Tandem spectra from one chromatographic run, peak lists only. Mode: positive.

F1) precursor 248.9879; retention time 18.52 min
86.0289  0.05
125.0055  0.19
127.0677  0.07
153.0865  0.46
176.1268  0.16
212.8304  0.07
226.0261  0.50
231.0146  1.00
239.0009  0.42
239.8841  0.60

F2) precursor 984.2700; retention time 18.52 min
281.0077  0.65
340.9172  0.48
354.9417  0.74
371.0358  0.28
429.0438  0.98
488.9391  0.29
503.0026  1.00
563.0316  0.15
579.0389  0.27
710.5112  0.17
711.1246  0.65
727.0836  0.42
947.2542  0.18
949.0703  0.42

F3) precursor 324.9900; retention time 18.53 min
309.9615  0.01
324.9863  1.00

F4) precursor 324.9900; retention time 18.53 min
123.0291  0.11
137.0614  0.09
163.0286  0.09
179.1277  0.39
208.1049  0.10
228.0545  0.13
237.1090  0.12
280.9298  0.09
282.1811  0.08
283.3328  0.36
289.2803  0.38
306.2968  0.26
307.2876  1.00
308.1545  0.20

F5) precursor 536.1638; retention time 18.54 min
147.0655  0.16
149.0448  0.48
167.0554  0.06
221.0842  0.14
223.0636  0.09
239.0949  0.04
281.0510  1.00
299.0614  0.66
326.9655  0.12
341.0175  0.16
344.9763  0.15
359.0287  0.10
415.0366  0.54
503.1071  0.03

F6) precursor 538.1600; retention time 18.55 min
147.0654  0.27
149.0446  0.76
151.0414  0.18
221.0842  0.17
281.0508  0.88
282.0512  0.38
283.0479  1.00
299.0611  0.56
300.0615  0.27
301.0588  0.66
328.9629  0.17
343.0146  0.22
346.9731  0.21
417.0342  0.94

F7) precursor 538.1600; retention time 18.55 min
281.0558  0.09
282.0992  0.06
283.0792  0.11
504.1732  0.04
505.0905  0.45
520.5038  0.15
521.1205  1.00

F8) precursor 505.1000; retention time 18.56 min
147.0655  0.38
149.0448  1.00
151.0414  0.25
221.0847  0.19
281.0514  0.50
282.0513  0.22
283.0483  0.58
299.0613  0.31
300.0627  0.14
301.0590  0.36
328.9627  0.23
343.0152  0.20
346.9742  0.32
417.0347  0.56

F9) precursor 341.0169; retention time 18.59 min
123.0861  0.06
136.8941  0.04
193.1757  0.04
209.1328  0.06
267.0766  0.04
281.2382  0.07
283.1270  0.03
284.9691  0.04
323.2741  0.22
324.9991  1.00
325.9494  0.84
326.9732  0.03

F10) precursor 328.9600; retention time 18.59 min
116.9490  0.01
312.9400  0.02
313.9371  0.01
326.9526  0.01
328.9631  1.00

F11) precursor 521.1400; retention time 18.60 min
281.0395  0.19
282.0683  0.10
283.0631  0.26
299.0303  0.07
300.1816  0.05
301.0502  0.06
502.6558  0.05
503.8418  0.11
505.0994  1.00

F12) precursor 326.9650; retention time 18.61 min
311.9396  0.01
326.9651  1.00

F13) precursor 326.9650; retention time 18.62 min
101.1173  0.52
165.0445  0.19
178.2193  0.27
181.1112  0.26
197.1381  0.47
251.1133  0.43
253.1996  0.53
255.1358  0.24
266.2942  0.53
267.0971  0.28
283.0429  0.20
290.2900  0.33
307.2935  0.25
309.2654  1.00

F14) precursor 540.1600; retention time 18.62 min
147.0656  0.18
149.0447  0.50
151.0415  0.38
281.0508  0.29
282.0515  0.26
283.0479  1.00
284.0487  0.33
285.0459  0.39
299.0602  0.20
301.0587  0.62
302.0595  0.20
303.0558  0.32
417.0334  0.27
419.0326  0.73

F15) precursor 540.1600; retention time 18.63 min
281.0914  0.03
283.0443  0.13
284.0880  0.04
285.0333  0.06
506.1686  0.04
507.0714  0.45
522.1584  0.08
523.1010  1.00

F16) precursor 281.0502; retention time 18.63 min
104.9583  0.18
137.1676  0.19
151.0475  0.16
154.8287  0.15
181.0642  0.21
205.0980  0.11
206.1518  0.20
207.0709  0.21
209.0303  0.11
219.0000  0.17
223.0962  0.19
245.2304  0.17
263.0437  1.00
266.9479  0.48

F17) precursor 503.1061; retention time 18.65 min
147.0655  0.32
149.0447  1.00
167.0553  0.11
221.0842  0.29
239.0948  0.07
281.0509  0.92
299.0613  0.59
326.9655  0.33
341.0171  0.25
344.9763  0.37
359.0283  0.16
415.0365  0.57

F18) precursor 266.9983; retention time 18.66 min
95.9833  0.14
100.9396  0.12
106.0289  0.12
112.1191  0.12
122.0604  0.40
145.1043  1.00
169.0860  0.42
183.0915  0.23
224.9785  0.51
226.7919  0.14

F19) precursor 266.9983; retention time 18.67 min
123.0648  0.24
129.1585  0.11
139.0540  0.11
151.1263  0.27
169.1621  0.43
179.1870  0.12
193.1268  0.14
203.1884  0.12
207.1047  0.32
209.2222  0.25
211.1769  0.11
231.1341  0.18
248.2002  0.10
249.2655  1.00

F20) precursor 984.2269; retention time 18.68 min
281.0690  0.07
340.9969  0.08
355.0703  0.27
428.9432  0.31
488.9282  0.24
503.1130  0.14
562.9890  0.08
636.9443  0.13
710.9596  0.57
727.0433  0.18
899.0177  0.11
933.1385  0.08
947.4153  0.10
948.9624  1.00

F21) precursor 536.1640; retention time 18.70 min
147.0655  0.16
149.0448  0.46
167.0554  0.06
221.0843  0.15
223.0636  0.10
239.0948  0.04
281.0510  1.00
299.0615  0.63
326.9657  0.12
341.0175  0.16
344.9763  0.16
359.0286  0.11
415.0367  0.51
503.1079  0.03

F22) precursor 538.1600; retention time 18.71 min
147.0655  0.28
149.0447  0.83
150.0438  0.14
151.0416  0.23
281.0510  0.93
282.0512  0.49
283.0480  1.00
299.0614  0.58
300.0622  0.29
301.0590  0.66
328.9634  0.19
343.0151  0.22
346.9738  0.19
417.0342  0.94

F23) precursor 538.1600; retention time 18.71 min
281.0005  0.09
282.0205  0.05
282.9904  0.10
504.1674  0.04
505.0756  0.42
521.0078  1.00

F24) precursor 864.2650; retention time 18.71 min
149.0448  0.14
221.0848  0.07
223.0634  0.10
225.0432  0.07
237.0792  0.57
266.9986  0.14
281.0505  0.29
285.0093  0.28
299.0614  0.19
341.0175  0.41
355.0698  1.00
359.0285  0.23
415.0331  0.06
429.0928  0.08

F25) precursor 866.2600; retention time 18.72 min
354.9528  0.62
355.9579  0.26
356.9678  0.46
370.9828  0.10
429.0200  0.10
430.9738  0.15
445.0591  0.11
447.0256  0.11
503.0709  0.09
504.0088  0.09
505.0579  0.19
579.0410  0.11
816.9438  1.00
831.1333  0.26

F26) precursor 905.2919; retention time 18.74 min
575.9296  0.20
605.5787  0.16
690.1357  0.16
769.0897  0.22
820.3633  0.36
841.0066  0.16
855.6194  0.16
862.6171  0.23
869.4836  0.18
871.7430  0.15
886.6583  0.17
887.5856  1.00
888.4776  0.27
902.0535  0.54

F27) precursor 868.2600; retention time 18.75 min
355.0931  0.37
356.0916  0.52
357.1076  0.83
358.1003  0.38
359.0742  0.22
429.0638  0.15
431.1453  0.19
447.1867  0.16
448.0831  0.18
505.1594  0.25
507.1415  0.14
818.6721  0.70
819.2996  1.00
833.2965  0.70

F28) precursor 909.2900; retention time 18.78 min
431.0406  0.88
502.9678  0.71
514.2202  0.55
526.0160  0.57
531.3080  0.49
565.0016  0.54
601.3502  0.47
700.6349  0.78
824.2603  0.89
848.4080  0.55
849.9778  0.47
880.6370  0.59
891.6393  1.00
892.5491  0.91

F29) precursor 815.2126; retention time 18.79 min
289.1122  0.30
326.0671  0.37
369.0132  0.34
420.0995  0.31
453.9482  0.32
608.1792  0.31
670.3091  0.39
775.8906  0.34
796.5757  1.00
797.5783  0.54

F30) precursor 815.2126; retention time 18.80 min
561.0657  0.07
597.4797  0.10
639.3889  0.11
657.7767  0.14
683.0804  0.07
697.4343  0.10
711.8469  0.06
727.5529  0.15
729.9553  0.30
752.6246  0.15
753.7593  0.09
755.4105  0.35
796.5950  1.00
797.5507  1.00

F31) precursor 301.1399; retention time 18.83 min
123.1152  0.08
159.0087  0.05
187.1826  0.10
199.1919  0.08
223.0892  0.05
227.2480  0.05
228.1906  0.09
240.1750  1.00
242.2301  0.05
245.2845  0.20
259.1014  0.09
273.3040  0.10
283.2843  0.30
284.2240  0.15

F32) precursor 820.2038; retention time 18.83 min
149.0446  0.12
207.0319  0.08
223.0635  0.32
225.0427  0.18
266.9989  0.22
281.0511  0.47
285.0096  0.33
299.0614  0.33
341.0177  0.38
355.0697  1.00
359.0285  0.26
400.9835  0.09
415.0346  0.04
429.0889  0.08

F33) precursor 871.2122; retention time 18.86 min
358.0662  0.54
359.1219  0.41
785.6332  0.47
786.3909  0.83
809.8729  0.35
821.9163  0.92
824.5845  0.80
825.6633  0.38
836.2258  0.49
852.7498  1.00
853.8305  0.64

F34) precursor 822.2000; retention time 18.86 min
149.0448  0.23
223.0641  0.39
225.0435  0.26
266.9995  0.24
281.0507  0.59
283.0482  0.24
285.0095  0.42
299.0616  0.34
341.0169  0.36
343.0165  0.23
355.0698  1.00
356.0699  0.52
357.0674  0.76
359.0273  0.24

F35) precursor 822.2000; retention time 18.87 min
340.9518  0.33
342.9817  0.29
354.9446  1.00
355.9603  0.43
356.9783  0.75
371.0029  0.55
372.0049  0.34
372.9749  0.42
417.0460  0.22
429.0096  0.67
429.9913  0.55
430.9973  0.99
444.9834  0.27
447.0208  0.42

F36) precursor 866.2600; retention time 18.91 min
355.1052  0.66
356.1068  0.46
357.0634  0.49
373.0273  0.18
429.1284  0.18
430.1168  0.17
431.0938  0.15
445.1602  0.15
447.1279  0.15
505.1549  0.19
578.6644  0.24
815.9174  0.26
817.1053  1.00
831.1392  0.56

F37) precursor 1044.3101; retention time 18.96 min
417.1736  0.38
563.7592  0.31
583.0655  0.22
595.3884  0.33
899.3883  0.20
929.7087  0.39
1012.1374  0.17
1012.8829  0.42
1025.4967  1.00
1026.8785  0.45
1028.2837  0.67
1029.2849  0.15
1030.4296  0.66

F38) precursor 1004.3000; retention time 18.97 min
969.1361  1.00

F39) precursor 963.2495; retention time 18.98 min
265.0108  0.17
280.9734  0.77
299.0545  0.21
341.0482  0.34
354.9871  0.48
429.1136  1.00
445.7535  0.13
502.9243  0.86
596.0128  0.19
731.3901  0.15
903.4440  0.13
927.4976  0.14
945.6419  0.74
946.4703  0.17

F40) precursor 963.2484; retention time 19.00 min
281.1206  0.46
337.2291  0.25
357.1176  0.78
429.1526  0.76
430.0508  0.64
431.1252  0.55
503.0888  0.53
505.1743  0.40
845.5055  0.38
905.7568  0.24
930.2920  1.00
947.8088  0.81
948.6824  0.41
957.0640  0.48

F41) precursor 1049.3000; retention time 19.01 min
356.9863  0.57
512.1755  0.22
564.9810  0.99
616.2490  0.45
620.8535  0.26
696.6842  0.76
795.9741  0.48
860.7644  0.71
867.9741  0.37
879.5493  0.26
991.8212  0.27
1005.3080  0.37
1031.0729  1.00
1031.8926  0.37

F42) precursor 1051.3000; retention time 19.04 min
601.8362  0.31
634.8405  0.36
685.6837  0.25
707.8430  0.24
760.6117  0.46
768.8499  0.26
865.4330  0.24
933.7703  1.00
950.0370  0.30
976.4342  0.24
993.7543  0.98
1024.9688  0.36
1027.9877  0.45
1033.6071  0.51

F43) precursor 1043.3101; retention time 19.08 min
254.7438  0.11
369.2006  0.36
527.4985  1.00
532.9684  0.96
597.0833  0.35
827.6429  0.32
907.3784  0.95
927.3598  0.55
998.3827  0.70
1027.1566  0.49

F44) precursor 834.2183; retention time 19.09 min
149.0447  0.07
207.0321  0.04
223.0636  0.28
225.0426  0.13
266.9988  0.13
281.0510  0.40
285.0096  0.24
297.0826  0.04
299.0615  0.26
341.0173  0.28
355.0697  1.00
359.0283  0.19
371.1011  0.06
429.0887  0.10

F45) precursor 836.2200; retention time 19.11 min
223.0635  0.39
225.0443  0.20
266.9981  0.18
281.0508  0.51
282.0518  0.15
283.0485  0.16
285.0094  0.28
299.0612  0.33
341.0171  0.25
343.0152  0.17
355.0695  1.00
356.0700  0.42
357.0670  0.58
359.0279  0.19

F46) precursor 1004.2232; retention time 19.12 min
357.1104  0.01
358.0186  0.01
431.0425  0.02
432.0669  0.01
432.9387  0.01
773.4888  0.01
783.0792  0.01
919.7880  0.01
930.1172  0.01
969.5080  0.01
970.2068  0.02
1004.2249  1.00

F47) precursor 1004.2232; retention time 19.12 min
357.1598  0.01
447.1776  0.01
506.1758  0.01
968.0995  0.01
969.1891  0.02
1004.2172  1.00

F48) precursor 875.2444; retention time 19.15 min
399.2524  0.31
705.0869  0.19
739.0278  0.42
741.6696  0.18
745.6142  0.18
790.0640  1.00
814.5111  0.40
815.6294  0.56
817.4348  0.19
831.6265  0.41
839.2099  0.27
843.3384  0.19
856.6138  0.52
857.5174  0.50

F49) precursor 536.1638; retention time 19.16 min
147.0655  0.15
149.0448  0.49
167.0555  0.05
221.0842  0.14
223.0636  0.10
225.0426  0.04
239.0953  0.04
281.0510  1.00
299.0615  0.64
326.9657  0.14
341.0174  0.15
344.9761  0.18
359.0286  0.10
415.0367  0.45

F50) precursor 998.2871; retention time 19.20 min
267.0162  0.05
268.9697  0.06
281.0508  0.17
324.9633  0.05
341.0466  0.18
355.0332  0.26
371.0979  0.27
415.0826  0.06
429.0992  0.75
445.1111  0.19
503.1354  0.62
519.0967  0.05
741.2001  0.06
963.0622  1.00

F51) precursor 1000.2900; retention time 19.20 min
280.9494  0.28
282.0723  0.19
342.9550  0.25
355.1132  0.29
356.1190  0.28
357.0432  0.19
429.2444  0.42
430.0279  0.42
431.0541  0.50
503.0871  0.23
505.0541  0.22
926.0253  0.18
963.9718  0.22
965.1547  1.00

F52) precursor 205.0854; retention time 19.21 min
104.0803  0.09
109.0848  0.04
115.0663  0.04
123.0714  0.04
148.9653  1.00
149.8312  0.04
163.9919  0.06
177.1379  0.04
186.9912  0.11

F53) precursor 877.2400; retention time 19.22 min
503.0740  0.09
577.4969  0.15
603.4525  0.15
791.9753  0.33
815.7675  0.12
816.6140  0.19
817.5944  0.09
819.4798  0.11
840.4756  0.10
841.8326  0.22
842.7986  0.11
858.6272  0.29
859.5604  1.00
860.5759  0.34

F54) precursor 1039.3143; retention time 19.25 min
624.7367  0.23
659.5597  0.27
692.4459  0.28
694.5831  0.23
707.1559  0.26
709.2778  0.30
940.8817  0.22
955.2343  0.41
955.9948  0.57
977.6260  0.33
979.9608  0.34
1005.2021  1.00
1021.5412  0.23
1022.5028  0.55

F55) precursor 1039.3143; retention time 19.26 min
337.0981  0.27
412.1000  0.36
654.6383  0.19
691.2513  0.21
703.4849  0.22
705.2972  0.23
708.2314  0.32
782.1472  0.23
903.6569  0.23
954.2484  0.62
976.6290  0.24
1003.5164  0.36
1004.2373  1.00
1021.6807  0.54

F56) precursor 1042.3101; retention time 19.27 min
410.3847  0.24
450.1304  0.15
676.7437  0.15
703.5205  0.31
707.6385  0.29
867.6595  0.15
910.6103  0.21
929.1779  0.34
982.8273  0.22
984.8204  0.15
994.7220  0.28
1020.6224  0.17
1024.0420  0.45
1024.9329  1.00

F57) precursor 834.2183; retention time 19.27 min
149.0448  0.08
207.0326  0.05
221.0840  0.04
223.0637  0.30
225.0426  0.16
266.9990  0.16
281.0511  0.41
285.0096  0.28
299.0615  0.28
341.0179  0.28
355.0698  1.00
359.0284  0.21
371.1026  0.04
429.0874  0.12

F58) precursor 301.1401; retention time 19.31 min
127.0263  0.05
147.1918  0.04
178.1367  0.03
183.1400  0.06
229.2912  0.05
240.2380  1.00
242.1039  0.06
245.1135  0.07
264.9716  0.10
271.0296  0.07
273.1609  0.04
283.2538  0.23
284.2494  0.16

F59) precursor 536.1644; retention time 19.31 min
147.0656  0.15
149.0449  0.48
167.0555  0.06
221.0844  0.14
223.0638  0.10
225.0428  0.04
239.0950  0.04
281.0512  1.00
299.0617  0.64
326.9659  0.13
341.0177  0.16
344.9762  0.16
359.0285  0.11
415.0369  0.50

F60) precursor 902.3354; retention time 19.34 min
281.0916  0.29
299.0274  0.07
341.0276  0.05
355.1082  0.08
429.1269  0.43
501.7794  0.04
503.0420  1.00
519.1223  0.04
739.6085  0.05
741.0425  0.84
817.2700  0.08
841.6964  0.06
883.8855  0.10
884.7299  0.09

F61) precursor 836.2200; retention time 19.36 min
223.0635  0.44
225.0434  0.22
266.9983  0.19
281.0507  0.51
282.0513  0.16
283.0480  0.16
285.0094  0.31
299.0606  0.28
341.0165  0.22
343.0152  0.16
355.0696  1.00
356.0698  0.52
357.0670  0.70
359.0282  0.15

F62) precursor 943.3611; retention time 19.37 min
311.1404  0.21
695.4902  0.18
740.8909  0.18
797.7327  0.20
798.7228  0.29
812.1122  0.21
857.9087  1.00
858.7542  0.20
869.8894  0.21
883.4037  0.46
897.8033  0.29
907.5554  0.28
924.8801  0.84
925.6755  0.62

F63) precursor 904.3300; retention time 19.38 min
281.0733  0.20
282.1130  0.13
283.1142  0.21
355.0683  0.13
429.0461  0.23
431.1505  0.47
503.1930  0.34
504.2567  0.45
505.0587  0.80
742.3143  0.35
743.1644  1.00
819.6483  0.15
886.4866  0.12
887.6826  0.28

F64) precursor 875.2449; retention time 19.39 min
309.2336  0.24
349.2204  0.19
491.0341  0.16
541.5521  0.15
644.6123  0.17
705.0822  0.19
708.7102  0.16
738.8498  0.35
784.2728  0.25
789.9874  1.00
814.6583  0.54
816.8959  0.20
856.7056  0.56
857.7194  0.54

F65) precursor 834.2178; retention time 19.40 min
149.0448  0.04
207.0323  0.05
223.0636  0.28
225.0427  0.15
266.9987  0.15
281.0510  0.41
285.0095  0.28
299.0614  0.26
341.0175  0.28
355.0696  1.00
359.0285  0.16
371.1009  0.06
429.0885  0.09

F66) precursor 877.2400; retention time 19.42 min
475.3739  0.28
518.6296  0.24
547.5321  0.42
597.5961  0.26
615.7275  0.34
616.6781  0.26
755.4979  0.25
792.2213  0.77
800.1830  0.31
818.3692  0.47
841.5757  0.57
842.2140  0.85
859.5040  1.00
860.5320  0.23

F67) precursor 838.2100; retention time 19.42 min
223.0637  0.30
225.0569  0.22
281.0507  0.31
283.0487  0.28
285.0085  0.20
287.0070  0.21
299.0611  0.21
301.0586  0.23
343.0153  0.26
355.0697  0.55
356.0699  0.51
357.0675  1.00
358.0675  0.32
359.0630  0.22

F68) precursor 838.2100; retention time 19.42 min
343.1055  0.29
355.0765  0.34
357.0483  0.69
371.0485  0.61
372.0870  0.56
373.0710  1.00
374.0846  0.35
375.0228  0.34
431.0283  0.75
432.0739  0.42
433.1260  0.32
447.0781  0.69
448.0572  0.38
449.0675  0.57

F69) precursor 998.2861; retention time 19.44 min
281.1053  0.22
341.0705  0.37
354.9914  0.59
371.1413  0.23
429.0011  1.00
445.0586  0.42
502.9993  0.79
519.0494  0.36
912.9388  0.13
913.6355  0.16
961.8065  0.18
962.6548  0.37
963.3424  0.55
980.6859  0.17

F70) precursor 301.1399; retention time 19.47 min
156.1577  0.03
158.8361  0.04
213.1226  0.10
227.1341  0.07
240.2831  1.00
241.0116  0.03
245.1190  0.16
255.1810  0.16
257.1954  0.08
267.1918  0.04
269.1887  0.05
273.1138  0.10
277.8678  0.06
283.1750  0.45

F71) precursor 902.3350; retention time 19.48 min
281.0620  0.33
428.9437  0.37
445.1426  0.19
502.9868  1.00
740.9621  0.76
766.4495  0.18
769.6653  0.18
817.1855  0.46
818.2083  0.17
839.8655  0.21
841.5099  0.20
844.2314  0.24
883.7752  0.28
884.6641  0.22

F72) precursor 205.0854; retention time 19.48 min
163.0752  0.08
163.1108  0.10
205.0859  1.00

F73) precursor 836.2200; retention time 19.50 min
223.0638  0.35
225.0439  0.21
266.9991  0.16
281.0511  0.45
283.0485  0.21
285.0097  0.39
287.0072  0.15
299.0610  0.29
341.0152  0.29
343.0161  0.19
355.0693  1.00
356.0702  0.55
357.0675  0.83
359.0291  0.27

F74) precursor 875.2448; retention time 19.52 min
573.6075  0.34
577.5963  0.37
739.5342  0.35
747.0791  0.40
789.9135  0.41
800.8511  0.35
813.6191  0.36
814.8566  0.46
815.6299  0.52
829.7311  0.46
839.8065  0.72
856.8702  0.87
857.7910  1.00
858.6085  0.57

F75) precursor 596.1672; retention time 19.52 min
147.0656  0.06
149.0448  0.18
221.0843  0.36
239.0950  0.10
266.9988  0.15
281.0511  0.24
285.0096  0.29
299.0616  0.15
326.9656  0.04
344.9766  0.05
355.0698  1.00
400.9843  0.20
415.0368  0.10
418.9950  0.05

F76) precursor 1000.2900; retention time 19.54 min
266.9470  0.17
280.9490  0.22
356.8943  0.17
429.1418  0.51
430.0133  0.15
431.0767  0.29
447.1651  0.20
503.1053  0.26
504.0906  0.25
742.2206  0.28
915.2896  0.75
964.2082  0.25
965.1894  0.74
982.7271  1.00

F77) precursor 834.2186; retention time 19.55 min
149.0447  0.06
207.0317  0.05
223.0636  0.32
225.0429  0.15
266.9985  0.13
281.0508  0.41
285.0094  0.28
297.0821  0.03
299.0614  0.35
341.0175  0.23
355.0695  1.00
359.0283  0.17
371.0991  0.05
429.0887  0.08

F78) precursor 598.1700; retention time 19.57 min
149.0448  0.27
221.0841  0.38
223.0804  0.15
266.9988  0.15
281.0507  0.21
283.0485  0.16
285.0094  0.25
287.0065  0.20
299.0615  0.12
355.0697  0.63
356.0701  0.38
357.0672  1.00
402.9823  0.22
417.0335  0.13

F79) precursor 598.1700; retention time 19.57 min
281.1179  0.04
283.0394  0.04
355.0443  0.58
356.0641  0.39
357.0320  1.00
579.0112  0.09

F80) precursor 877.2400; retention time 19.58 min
293.2002  0.17
429.2249  0.18
529.2690  0.21
577.4414  0.31
603.6741  0.23
740.9090  0.17
747.4454  0.33
791.9646  0.34
792.5955  0.18
816.8448  0.18
848.4758  0.19
858.8607  0.24
859.6959  1.00
860.7010  0.74

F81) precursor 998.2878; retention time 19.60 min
281.0066  0.35
341.0248  0.24
355.0546  0.28
371.1648  0.18
429.0304  1.00
445.1478  0.19
503.0981  0.37
913.2986  0.30
935.2753  0.14
938.0474  0.21
962.5972  0.20
963.2961  0.48
979.9979  0.20
980.7810  0.26

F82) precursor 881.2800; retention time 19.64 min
355.0336  0.56
355.9961  0.61
357.0123  0.53
358.0119  0.31
430.0436  0.16
431.0356  0.14
447.0514  0.11
504.0812  0.18
505.0250  0.12
506.0293  0.18
579.1042  0.14
579.9724  0.16
817.5679  0.51
818.2411  1.00

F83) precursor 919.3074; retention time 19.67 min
686.6757  0.22
731.3619  0.25
734.5652  0.25
773.6124  0.20
833.9843  1.00
834.8264  0.32
845.8563  0.24
856.8633  0.40
859.1831  0.63
874.2545  0.26
875.5718  0.32
883.7692  0.39
900.8232  0.26
901.8518  0.59

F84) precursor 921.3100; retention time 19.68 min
357.2383  0.13
615.2050  0.13
621.5353  0.25
747.4520  0.14
785.2343  0.37
788.5344  0.18
836.0894  1.00
836.9608  0.14
845.9679  0.14
861.7052  0.22
864.6278  0.17
878.2946  0.13
902.8115  0.28
903.7938  0.71

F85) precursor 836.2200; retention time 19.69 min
223.0638  0.30
225.0437  0.18
266.9966  0.19
281.0509  0.53
282.0521  0.18
283.0458  0.24
285.0097  0.38
286.0128  0.14
299.0612  0.32
300.0628  0.14
355.0694  1.00
356.0710  0.55
357.0674  0.68
359.0259  0.18

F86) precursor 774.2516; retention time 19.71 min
149.0448  0.08
221.0843  0.03
223.0637  0.15
225.0427  0.09
266.9987  0.14
281.0511  0.31
285.0096  0.26
299.0615  0.22
341.0175  0.33
355.0697  1.00
359.0284  0.22
371.1007  0.06
429.0886  0.11

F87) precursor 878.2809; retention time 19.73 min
266.9959  0.06
281.0685  0.17
341.0119  0.08
355.0049  1.00
371.0997  0.14
429.0634  0.23
445.0737  0.16
502.9786  0.27
519.1066  0.06
576.8881  0.22
592.9439  0.05
798.9882  0.04
813.9214  0.09
815.0414  0.79

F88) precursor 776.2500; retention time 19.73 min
149.0446  0.21
223.0636  0.27
266.9988  0.25
281.0509  0.45
283.0479  0.25
285.0094  0.43
287.0063  0.21
299.0615  0.32
341.0172  0.36
343.0154  0.30
355.0695  1.00
356.0703  0.54
357.0670  0.92
359.0281  0.26

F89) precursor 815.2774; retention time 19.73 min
152.1815  0.09
193.8547  0.08
257.2624  0.08
363.0658  0.10
389.1635  0.09
395.4275  0.09
419.1116  0.08
432.9911  0.08
444.3241  0.08
458.8174  0.08
473.9060  0.07
495.3678  0.08
796.5747  1.00
797.5742  0.56

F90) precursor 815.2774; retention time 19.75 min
671.7195  0.05
715.7096  0.06
727.7688  0.06
730.1067  0.20
741.4890  0.05
752.4968  0.06
753.7783  0.09
754.7444  0.05
755.7058  0.15
757.3690  0.13
779.1581  0.05
785.3204  0.08
796.5456  0.69
797.5754  1.00

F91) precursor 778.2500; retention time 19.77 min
223.0639  0.23
266.9978  0.18
281.0518  0.21
283.0471  0.30
285.0094  0.21
287.0073  0.24
301.0594  0.20
343.0167  0.32
355.0703  0.47
356.0703  0.43
357.0672  1.00
358.0681  0.39
359.0625  0.39
361.0251  0.19

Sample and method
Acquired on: LTQ Velos ETD
Run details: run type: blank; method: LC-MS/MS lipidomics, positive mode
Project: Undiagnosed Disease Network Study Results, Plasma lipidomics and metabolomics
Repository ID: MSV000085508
